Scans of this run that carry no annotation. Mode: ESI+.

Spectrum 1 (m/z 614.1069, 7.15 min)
strong (>30%): 273.187 233.174 195.802 195.147 186.124 175.131 166.125 137.102 117.087 108.080
medium (5-30%): 563.380 505.341 447.293 389.252 215.149 157.119 157.103 115.071 101.090 99.074 87.039 81.025

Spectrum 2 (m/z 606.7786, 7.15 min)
strong (>30%): 233.173 175.130 137.103 117.086 115.071 108.081
medium (5-30%): 588.535 425.306 349.253 309.223 291.219 262.196 231.160 204.158 195.148 176.130 173.118 166.124 157.119 101.091 99.075 87.038

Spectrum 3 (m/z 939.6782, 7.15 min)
strong (>30%): 291.216 233.174 175.130 166.125 117.086 108.080
medium (5-30%): 715.522 483.352 465.341 349.259 320.239 291.716 262.197 204.151 195.149 159.135 157.118 137.103 115.071 101.092 99.075 87.040

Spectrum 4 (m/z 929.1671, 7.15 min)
strong (>30%): 929.163
medium (5-30%): 927.195 926.685 853.582 796.549 795.551 737.494 679.453 621.419 563.375 506.344 505.338 447.300 331.231 273.185 244.164 233.173 215.146 206.141 186.122 157.119 117.087

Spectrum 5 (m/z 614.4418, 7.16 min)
strong (>30%): 447.294 233.172 195.803 195.146 186.120 175.130 166.126 157.117 137.102 117.086 115.071 108.081
medium (5-30%): 563.385 505.336 389.253 302.206 283.262 273.187 244.165 215.150 118.089 99.075

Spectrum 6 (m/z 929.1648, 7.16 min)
strong (>30%): 929.166
medium (5-30%): 920.651 911.629 853.584 796.550 795.532 738.518 737.495 680.472 679.461 621.417 563.380 505.335 447.299 389.252 302.204 281.246 273.183 244.171 215.142 186.123 175.131

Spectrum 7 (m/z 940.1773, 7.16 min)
strong (>30%): 291.214 262.193 233.172 204.153 175.130 157.122 117.087 115.070
medium (5-30%): 938.629 938.118 937.616 909.667 541.398 416.805 407.302 387.282 349.251 320.242 176.132 166.124 137.103 108.081

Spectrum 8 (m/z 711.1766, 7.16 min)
strong (>30%): 709.464 291.215 233.173 206.136 195.148 186.122 175.130 166.124 157.118 137.101 117.089 115.070 108.080 99.074
medium (5-30%): 708.583 707.591 621.423 483.345 427.796 389.255 215.150 185.115

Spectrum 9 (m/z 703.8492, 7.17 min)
strong (>30%): 233.173 175.130 117.086 108.081
medium (5-30%): 701.427 368.268 365.137 349.254 309.277 291.218 204.156 195.148 176.137 166.125 157.118 137.104 118.092 116.077 115.072 101.093 99.075 83.080

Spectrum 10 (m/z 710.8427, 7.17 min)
strong (>30%): 707.573 505.336 233.171 215.147 195.146 175.130 166.125 137.105 117.087 108.080 99.078
medium (5-30%): 563.378 447.286 389.254 331.229 317.891 291.213 234.177 227.199 185.113 115.068 87.038

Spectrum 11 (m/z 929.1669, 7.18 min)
strong (>30%): 929.166
medium (5-30%): 927.186 912.619 911.627 854.601 796.551 795.534 738.505 737.504 680.469 679.461 621.417 563.375 447.297 389.252 331.229 233.171 215.143 186.122 175.131 117.087 87.039

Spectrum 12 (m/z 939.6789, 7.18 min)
strong (>30%): 349.258 291.221 233.177 204.153 175.131 166.124 157.118 137.103 117.086
medium (5-30%): 938.123 937.647 407.305 387.284 320.234 309.223 300.219 291.718 262.193 159.134 115.070 108.079 99.075

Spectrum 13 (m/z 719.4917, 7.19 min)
strong (>30%): 719.492
medium (5-30%): 717.518 717.016 679.469 545.363 525.363 496.328 467.301 389.244 244.171 233.175 228.204 227.200 215.143 186.123 175.130 157.119 133.082 117.085 101.088 99.075 81.025

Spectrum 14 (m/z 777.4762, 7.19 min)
strong (>30%): 777.480
medium (5-30%): 331.223 330.254 281.248 255.236 253.225 243.179 227.199 185.135 175.134 173.153 133.081 117.086 115.109
weak (<5%): 773.535 737.490 553.357 505.332 438.286 233.171 115.069 99.074

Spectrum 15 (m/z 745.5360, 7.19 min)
strong (>30%): 745.534 743.009 742.506 742.008 741.507 233.173 227.198 175.128 173.152 166.127 117.088 115.107
medium (5-30%): 291.220 221.139 214.155 195.150 177.109 157.118 115.070 108.079 101.092 81.026

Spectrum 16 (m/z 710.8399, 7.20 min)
strong (>30%): 233.175 227.199 195.146 186.121 175.132 166.127 137.103 117.087 108.081
medium (5-30%): 707.590 679.469 621.413 563.376 447.295 389.250 317.898 273.186 215.144 195.805 157.108 115.071 99.075

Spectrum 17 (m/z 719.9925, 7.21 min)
strong (>30%): 719.992 717.516 227.198 117.086
medium (5-30%): 718.021 717.014 679.458 663.444 621.413 554.371 525.354 496.829 467.814 447.282 380.246 351.223 291.213 267.177 244.166 233.174 175.132 137.103

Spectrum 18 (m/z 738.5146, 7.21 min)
strong (>30%): 227.198 175.131
medium (5-30%): 736.560 735.029 679.459 603.385 505.336 447.298 433.303 410.270 345.224 281.247 244.163 215.143 199.164 186.125 173.152 137.108 117.087 99.076 89.056 87.038

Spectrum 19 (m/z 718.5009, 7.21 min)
strong (>30%): 227.201 108.080
medium (5-30%): 679.452 663.462 621.409 563.380 525.343 467.814 467.309 447.291 438.292 390.253 305.880 302.713 267.176 233.174 228.204 203.091 186.121 175.125 117.089 87.042

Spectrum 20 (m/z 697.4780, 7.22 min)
strong (>30%): 697.480 227.198
medium (5-30%): 695.586 695.547 695.504 695.013 694.534 127.076
weak (<5%): 695.325 694.485 657.391 460.254 434.365 419.253 399.803 377.224 252.167 243.881 234.148 228.200 185.200 183.205

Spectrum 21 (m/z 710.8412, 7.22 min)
strong (>30%): 707.573 273.186 233.173 227.197 195.146 175.131 137.103 117.086 115.071 108.079 99.077
medium (5-30%): 707.493 505.335 447.290 302.203 298.880 224.171 215.146 204.151 186.120 166.125 101.091

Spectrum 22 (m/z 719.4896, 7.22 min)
strong (>30%): 719.490 227.199 175.133
medium (5-30%): 717.029 621.405 583.395 563.380 525.850 525.352 496.324 438.291 409.268 380.249 351.224 247.828 244.163 233.170 199.166 159.133 157.121 115.072 108.080

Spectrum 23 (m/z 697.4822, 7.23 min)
strong (>30%): 697.480 695.502 227.200
medium (5-30%): 695.561 694.996 694.523 314.311 228.205 199.168 133.084
weak (<5%): 568.940 485.341 469.311 435.287 330.740 306.871 299.267 297.024 285.197 245.831 141.089 89.064

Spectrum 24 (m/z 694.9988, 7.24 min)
strong (>30%): 695.003 227.200
medium (5-30%): 693.411 692.655 692.555 691.461 670.694 667.108 477.089 433.362 422.357 415.292 345.752 343.747 283.261 269.280 227.131 199.173 167.092 133.077 117.087 90.058

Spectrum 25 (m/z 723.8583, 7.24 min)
strong (>30%): 721.598 720.989 720.001 663.445 495.264 233.173 175.131 117.088 108.080 101.091 99.075
medium (5-30%): 720.481 641.427 551.334 409.271 407.300 306.208 290.153 271.165 224.167 166.125 115.074

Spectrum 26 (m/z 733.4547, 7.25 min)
strong (>30%): 733.449 117.087
medium (5-30%): 730.484 730.153 679.462 621.410 505.334 447.291 425.313 389.254 302.204 291.222 273.187 233.173 227.200 199.167 186.122 175.130 166.126 137.102 108.080 99.079

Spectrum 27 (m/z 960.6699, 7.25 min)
strong (>30%): 960.657
medium (5-30%): 958.685 958.183 957.176 737.499 186.121 117.086
weak (<5%): 959.015 958.019 957.686 563.386 495.814 407.306 389.268 314.232 287.182 233.173 215.153 214.146 200.118 175.129 115.069

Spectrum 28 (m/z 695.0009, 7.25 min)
strong (>30%): 694.997 227.202
medium (5-30%): 693.473 692.990 692.517 430.280 389.274 371.252 367.247 364.304 345.734 337.110 311.217 280.257 257.171 228.202 199.166 181.015 177.110 144.064 140.106 87.032

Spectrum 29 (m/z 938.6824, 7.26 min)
strong (>30%): 291.215 262.196 233.174 175.131 117.086
medium (5-30%): 599.431 541.387 425.313 407.301 367.269 320.737 320.236 292.218 204.155 166.126 157.120 137.103 133.077 115.069 108.083 101.091 87.036

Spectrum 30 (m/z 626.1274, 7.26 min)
strong (>30%): 623.031
medium (5-30%): 624.032 622.030 233.173 175.130 137.103 117.086 115.073 108.081
weak (<5%): 624.490 623.503 541.012 540.000 407.296 393.971 291.210 290.151 234.180 157.122 101.089 99.075 87.042

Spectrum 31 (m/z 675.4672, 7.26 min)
strong (>30%): 675.465
medium (5-30%): 673.496 672.989 365.130 337.103 227.200 223.063
weak (<5%): 673.443 673.037 659.416 481.785 291.152 283.261 269.304 255.248 228.198 201.179 177.115 166.084 155.172 133.094 111.106

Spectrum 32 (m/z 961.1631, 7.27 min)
strong (>30%): 961.168 959.661
medium (5-30%): 959.192 958.694 958.184 957.189 206.134
weak (<5%): 957.644 929.074 911.649 795.567 737.487 680.451 679.451 615.751 505.342 233.178 175.127 165.074 157.117 156.093 101.090

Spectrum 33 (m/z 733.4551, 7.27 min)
strong (>30%): 733.451 233.171 175.134 117.086
medium (5-30%): 730.809 730.502 730.154 679.465 621.420 563.376 505.332 447.289 331.222 244.162 199.168 186.123 166.126 157.122 157.098 115.108 101.093 99.075

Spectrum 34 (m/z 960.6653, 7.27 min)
strong (>30%): 960.662
medium (5-30%): 958.690 958.190 957.200
weak (<5%): 957.628 853.578 796.545 795.531 738.493 679.468 621.415 447.289 355.074 322.740 273.184 267.228 244.160 235.162 206.140 157.119 117.087 99.074

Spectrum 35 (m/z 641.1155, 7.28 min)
strong (>30%): 639.517 447.296 223.062
medium (5-30%): 637.532 524.341 497.336 409.268 408.262 407.303 309.279 299.067 286.854 273.181 255.234 247.835 233.176 228.812 225.046 186.125 175.130 166.125 81.024

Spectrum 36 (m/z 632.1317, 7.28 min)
strong (>30%): 629.092 447.294 233.171 227.196 225.041 223.064 204.150 195.144 175.130 166.127 137.103 117.085 115.069 108.081
medium (5-30%): 621.417 505.339 398.274 297.079 291.217 273.185 185.118 176.134

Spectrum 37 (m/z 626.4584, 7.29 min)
strong (>30%): 623.032 175.130
medium (5-30%): 624.034 291.216 233.175 176.134 166.124 157.116 137.103 117.086 115.071 108.081 101.093 99.076
weak (<5%): 623.483 622.031 541.008 425.313 349.258 262.204 204.148 87.037

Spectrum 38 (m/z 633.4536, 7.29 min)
strong (>30%): 447.292 233.173 227.197 225.041 223.059 215.154 196.138 195.150 186.121 175.131 166.124 137.103 117.086 108.083 99.073 87.038
medium (5-30%): 390.251 313.201 244.167 157.102 115.067 81.024

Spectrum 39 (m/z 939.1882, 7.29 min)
strong (>30%): 349.261 233.174 175.130 137.103 117.085
medium (5-30%): 483.353 465.342 378.281 320.240 291.218 262.196 253.187 204.158 195.148 176.139 166.125 159.135 157.118 115.070 108.081 101.092 99.076

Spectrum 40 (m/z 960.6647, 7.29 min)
strong (>30%): 960.665
medium (5-30%): 958.696 958.184
weak (<5%): 957.681 853.585 795.550 737.491 680.452 679.452 621.416 563.369 447.305 355.067 273.188 269.240 244.167 235.160 215.147 186.120 175.128 117.088 115.071

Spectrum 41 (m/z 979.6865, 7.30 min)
strong (>30%): 911.630 853.590 795.547 679.459 621.428 563.377 505.335 447.295 389.255 302.210 244.166 233.172 215.142 186.122 175.132 157.099 117.087
medium (5-30%): 950.677 737.495 157.119 115.070 99.073

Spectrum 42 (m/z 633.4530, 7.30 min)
strong (>30%): 447.285 389.247 291.215 273.191 244.165 233.174 227.199 223.061 215.148 195.802 195.146 186.121 175.130 166.125 137.102 117.086 115.072 108.081 81.026
medium (5-30%): 283.266 224.166 99.074

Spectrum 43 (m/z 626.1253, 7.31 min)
strong (>30%): 623.032 175.131 117.086
medium (5-30%): 624.035 622.025 541.009 425.309 233.174 204.150 195.151 166.126 137.103 108.081 99.075
weak (<5%): 559.024 539.999 407.301 291.216 159.138 157.116 115.073 87.038

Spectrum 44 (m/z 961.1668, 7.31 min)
strong (>30%): 961.165
medium (5-30%): 959.652 959.196 958.677 958.188 737.500
weak (<5%): 911.635 853.595 679.466 621.419 563.378 505.334 447.294 429.087 371.106 331.218 273.182 235.166 215.140 186.120 175.132 157.114

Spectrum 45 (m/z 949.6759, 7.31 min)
strong (>30%): 946.141 853.590 795.539 737.500 679.463 621.423 563.372 505.334 447.297 331.224 302.207 291.213 273.186 244.167 233.173 215.142 186.121 175.132 157.116 157.101 117.086 101.091

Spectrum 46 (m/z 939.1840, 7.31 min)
strong (>30%): 291.218 262.199 233.173 204.154 175.128 137.105 117.087
medium (5-30%): 465.343 425.313 407.305 349.257 329.243 320.235 234.178 215.164 195.151 173.117 166.124 157.119 115.070 108.082 101.089

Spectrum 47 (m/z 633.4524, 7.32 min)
strong (>30%): 631.938 631.438 621.420 505.333 447.292 225.046 215.151 196.139 195.802 195.148 175.129 166.125 137.105 117.086 108.080 99.075
medium (5-30%): 389.250 291.214 234.832 233.174 227.197 115.071

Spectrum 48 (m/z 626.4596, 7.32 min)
strong (>30%): 623.032 117.086
medium (5-30%): 624.031 622.037 541.006 425.321 309.225 291.215 233.174 225.046 175.129 166.127 157.118 137.103 108.080 99.074 87.036 81.063
weak (<5%): 483.348 262.192 227.195 115.069

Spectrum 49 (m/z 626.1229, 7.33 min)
strong (>30%): 623.030 233.173 175.130 137.103 117.087 108.080
medium (5-30%): 624.031 622.030 541.012 483.350 425.313 367.271 349.258 291.216 204.151 195.145 166.125 157.119 115.071 101.092 99.075 87.038

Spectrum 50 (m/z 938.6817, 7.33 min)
strong (>30%): 291.215 262.198 233.175 204.152 175.130 157.118 117.086 115.070 108.082 101.090 99.074
medium (5-30%): 657.480 599.436 407.305 378.275 320.237 291.716 273.210 195.145 166.126 133.083 87.038

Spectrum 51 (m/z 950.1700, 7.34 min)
strong (>30%): 911.618 853.586 795.549 737.502 679.456 621.422 563.374 505.338 447.293 389.250 360.749 360.248 302.204 273.186 244.164 233.174 215.144 186.121 175.130 157.118 117.085 101.092

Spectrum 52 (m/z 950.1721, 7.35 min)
strong (>30%): 911.625 853.589 795.540 737.504 679.458 621.418 563.379 505.335 447.297 389.262 360.248 331.224 302.206 273.186 244.164 233.173 215.142 175.131 159.134 117.087 101.091 99.075

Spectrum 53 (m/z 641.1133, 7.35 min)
strong (>30%): 621.416 505.333 496.331 467.814 467.312 447.296 438.284 409.271 389.249 380.250 325.216 273.188 267.172 248.162 247.827 233.175 227.193 175.129 115.069 81.024
medium (5-30%): 244.165 157.100

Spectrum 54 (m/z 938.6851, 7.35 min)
strong (>30%): 349.264 320.241 291.217 262.195 233.174 175.130 159.135 157.120 117.086 101.092 87.039
medium (5-30%): 599.441 541.396 465.348 407.302 291.721 234.178 204.152 137.103 115.071 108.081 99.076

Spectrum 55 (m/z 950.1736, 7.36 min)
strong (>30%): 853.585 795.540 737.503 679.459 621.423 563.378 505.338 447.294 389.268 360.252 331.227 302.207 273.186 244.164 233.174 215.143 186.123 175.132 117.086 101.091
medium (5-30%): 738.511 115.070

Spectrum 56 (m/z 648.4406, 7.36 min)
strong (>30%): 648.439 117.087
medium (5-30%): 563.371 505.326 389.257 337.103 233.171 232.112 227.198 225.040 213.117 186.122 175.131 166.127 137.104 115.072 108.079 101.090 99.073 87.039
weak (<5%): 622.421 299.065

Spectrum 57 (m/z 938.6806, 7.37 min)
strong (>30%): 320.236 291.216 262.195 233.173 175.131 157.121 117.085 108.080 101.091
medium (5-30%): 599.435 465.344 416.310 407.301 349.757 349.265 291.712 224.167 204.153 159.134 115.070 99.074 87.039

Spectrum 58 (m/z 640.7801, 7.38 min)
strong (>30%): 447.297 438.786 438.288 409.266 380.245 325.219 302.212 286.857 273.185 267.176 248.161 247.829 244.164 233.173 228.814 215.141 186.122 175.129 117.086 99.076
medium (5-30%): 621.416 583.392

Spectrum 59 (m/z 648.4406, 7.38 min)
strong (>30%): 648.439
medium (5-30%): 337.106 233.174 223.062 175.131 174.071 166.125 137.104 117.087 115.072 108.082 101.089
weak (<5%): 621.416 389.252 358.199 309.225 291.219 267.176 225.040 199.165 157.120 99.075

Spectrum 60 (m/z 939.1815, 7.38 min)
strong (>30%): 291.217 233.173 204.153 175.129 117.086 108.080
medium (5-30%): 715.529 657.480 407.304 349.257 320.233 309.226 300.222 291.718 262.194 176.134 166.124 159.134 115.070 101.091 99.075 87.039

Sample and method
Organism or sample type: Homo sapiens
MS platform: maXis
This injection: clinical group: healthy; material: skin
Title: DrugMetabolism
Accession: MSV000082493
